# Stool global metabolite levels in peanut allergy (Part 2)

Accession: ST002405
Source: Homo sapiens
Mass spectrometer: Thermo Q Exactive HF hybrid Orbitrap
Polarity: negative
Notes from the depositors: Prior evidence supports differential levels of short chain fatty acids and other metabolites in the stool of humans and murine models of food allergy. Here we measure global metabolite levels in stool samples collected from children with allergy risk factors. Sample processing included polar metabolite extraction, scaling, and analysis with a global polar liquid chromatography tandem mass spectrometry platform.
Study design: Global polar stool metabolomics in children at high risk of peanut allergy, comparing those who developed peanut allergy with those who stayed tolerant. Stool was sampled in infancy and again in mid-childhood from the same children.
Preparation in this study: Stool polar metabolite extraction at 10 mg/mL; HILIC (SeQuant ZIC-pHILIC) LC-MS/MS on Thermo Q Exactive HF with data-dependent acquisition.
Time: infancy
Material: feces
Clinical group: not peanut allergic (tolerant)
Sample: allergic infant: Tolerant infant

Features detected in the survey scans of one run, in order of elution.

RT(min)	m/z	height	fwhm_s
5.55	171.029	4.7e4	8
5.55	135.060	4.6e4	8
5.57	117.055	2.6e5	19
5.57	114.068	1.6e5	20
5.57	274.093	1.5e5	28
5.57	122.048	1.2e5	14
5.57	329.183	1.1e5	38
5.57	234.169	7.0e4	40
5.57	119.060	6.9e4	7
5.57	100.039	6.8e4	24
5.57	229.071	6.8e4	18
5.57	125.023	6.1e4	18
5.57	217.108	5.5e4	22
5.57	199.097	5.2e4	4
5.57	241.144	4.6e4	18
5.57	254.152	4.0e4	5
5.59	122.000	9.3e4	7
5.59	114.935	6.0e4	7
5.59	171.138	5.5e4	29
5.59	271.155	4.9e4	22
5.59	98.024	4.6e4	12
5.59	170.094	4.2e4	17
5.59	233.103	4.2e4	10
5.59	248.003	4.1e4	11
5.62	281.249	5.8e4	24
5.62	121.028	4.2e4	15
5.64	255.089	2.4e5	27
5.64	139.051	1.9e5	14
5.64	125.024	8.2e4	14
5.64	106.040	7.3e4	17
5.64	87.073	5.8e4	7
5.64	129.055	5.6e4	18
5.64	124.039	5.5e4	9
5.64	92.021	5.2e4	13
5.64	176.071	4.7e4	24
5.64	90.027	4.1e4	13
5.64	166.957	4.0e4	10
5.66	143.107	1.2e5	51
5.66	87.008	5.6e4	17
5.66	169.098	5.5e4	9
5.69	229.144	1.0e5	25
5.69	166.050	1.0e5	18
5.69	135.044	5.4e4	7
5.69	181.994	5.2e4	11
5.69	162.022	4.7e4	18
5.69	126.055	4.4e4	10
5.69	237.124	4.3e4	10
5.69	103.998	4.2e4	17
5.72	144.975	1.6e5	11
5.72	323.098	1.5e5	31
5.72	257.078	1.2e5	24
5.72	228.143	5.2e4	9
5.72	258.048	4.4e4	21
5.72	424.103	4.1e4	10
5.74	103.020	1.5e5	8
5.74	131.071	1.3e5	11
5.74	139.051	1.1e5	7
5.74	391.111	8.4e4	16
5.74	168.013	6.9e4	8
5.74	124.040	6.1e4	11
5.74	362.077	5.4e4	16
5.74	116.071	4.7e4	30
5.74	80.011	4.5e4	11
5.74	149.046	4.1e4	15
5.74	117.019	4.0e4	11
5.76	126.996	2.5e5	11
5.76	125.035	2.3e5	13
5.76	115.076	1.1e5	19
5.76	201.040	7.1e4	27
5.76	244.118	5.7e4	10
5.76	100.040	5.7e4	13
5.76	167.020	5.3e4	18
5.76	343.085	5.1e4	13
5.76	98.024	4.8e4	24
5.76	129.055	4.1e4	16
5.78	103.058	2.3e5	10
5.78	171.038	1.9e5	22
5.78	130.087	1.4e5	14
5.78	151.012	8.0e4	10
5.78	231.087	4.3e4	40
5.81	208.075	2.0e5	26
5.81	144.975	1.9e5	29
5.81	186.077	1.3e5	8
5.81	171.139	6.0e4	11
5.81	114.935	5.5e4	26
5.81	383.044	4.7e4	17
5.81	213.063	4.4e4	13
5.83	115.039	2.0e5	17
5.83	150.055	1.8e5	23
5.83	131.071	1.4e5	8
5.83	236.056	9.9e4	19
5.83	112.016	6.6e4	15
5.83	174.985	6.5e4	32
5.83	123.901	6.4e4	40
5.83	185.045	6.4e4	29
5.83	488.241	5.3e4	15
5.83	158.082	5.3e4	14
5.83	231.050	5.2e4	23
5.83	152.985	5.1e4	15
5.83	130.050	4.8e4	9
5.83	105.043	4.3e4	23
5.85	159.029	2.7e5	22
5.85	166.054	2.3e5	55
5.85	93.034	1.8e5	41
5.85	143.046	1.7e5	15
5.85	318.167	1.5e5	37
5.85	164.035	9.3e4	18
5.85	214.072	9.0e4	26
5.85	197.067	8.0e4	28
5.85	151.012	6.7e4	10
5.85	274.120	6.3e4	26
5.85	195.002	5.8e4	18
5.85	189.077	5.8e4	15
5.85	285.055	5.2e4	21
5.85	225.088	5.0e4	29
5.85	162.048	5.0e4	8
5.85	343.130	4.7e4	24
5.85	287.077	4.5e4	29
5.85	159.755	3.9e4	8
5.87	103.020	2.8e5	27
5.87	222.077	2.5e5	25
5.87	110.997	2.5e5	7
5.87	188.092	2.2e5	30
5.87	249.091	2.0e5	35
5.87	130.087	1.7e5	7
5.87	218.123	1.6e5	13
5.87	267.146	1.6e5	35
5.87	175.061	1.0e5	40
5.87	358.198	9.2e4	37
5.87	278.114	8.0e4	26
5.87	263.133	7.1e4	28
5.87	114.068	6.3e4	16
5.87	124.040	5.3e4	8
5.87	325.125	4.8e4	18
5.87	228.087	4.7e4	21
5.87	143.034	4.4e4	29
5.87	115.045	4.3e4	19
5.87	168.066	4.1e4	12
5.90	181.050	6.7e4	23
5.90	106.040	6.3e4	5
5.90	194.041	4.6e4	17
5.92	363.177	9.0e4	44
5.92	227.128	6.7e4	73
5.92	113.060	4.0e4	21
5.94	112.016	4.7e4	8
5.94	103.998	4.6e4	13
5.94	113.060	4.2e4	13
5.94	114.055	4.1e4	12
5.96	111.040	1.9e5	5
5.96	182.046	7.7e4	16
5.96	211.072	7.6e4	29
5.96	166.050	7.4e4	16
5.96	187.061	7.0e4	11
5.96	294.127	5.2e4	26
5.98	95.979	4.9e4	46
5.98	383.168	4.0e4	11
6.00	181.017	2.0e5	20
6.00	186.077	1.9e5	20
6.00	113.035	1.8e5	12
6.00	158.045	1.8e5	5
6.00	224.056	1.2e5	21
6.00	121.029	8.7e4	20
6.00	160.061	6.5e4	18
6.00	183.066	6.5e4	16
6.00	200.064	4.7e4	15
6.00	280.119	4.5e4	14
6.00	135.045	4.5e4	30
6.00	95.979	4.3e4	30
6.03	103.021	2.6e5	13
6.03	130.087	1.4e5	13
6.03	122.024	1.1e5	9
6.03	181.051	5.1e4	10
6.03	201.040	4.3e4	18
6.05	157.123	1.4e5	26
6.05	125.035	1.2e5	5
6.05	158.082	9.4e4	24
6.05	151.984	9.3e4	5
6.05	201.088	8.1e4	27
6.05	115.076	7.8e4	12
6.05	194.041	6.5e4	13
6.05	115.045	6.1e4	7
6.07	177.022	8.5e4	21
6.07	266.089	7.1e4	19
6.07	160.061	6.8e4	14
6.07	131.034	4.6e4	16
6.07	422.176	4.4e4	8
6.10	131.071	1.8e5	25
6.10	87.058	1.6e5	9
6.10	73.039	1.5e5	8
6.10	233.066	1.2e5	18
6.10	96.969	9.6e4	38
6.10	101.024	9.2e4	28
6.10	152.035	9.2e4	20
6.10	105.055	4.8e4	14
6.12	142.062	1.9e5	17
6.12	288.156	1.8e5	66
6.12	260.104	8.7e4	24
6.12	177.022	7.9e4	15
6.12	115.076	7.6e4	13
6.12	164.035	6.2e4	26
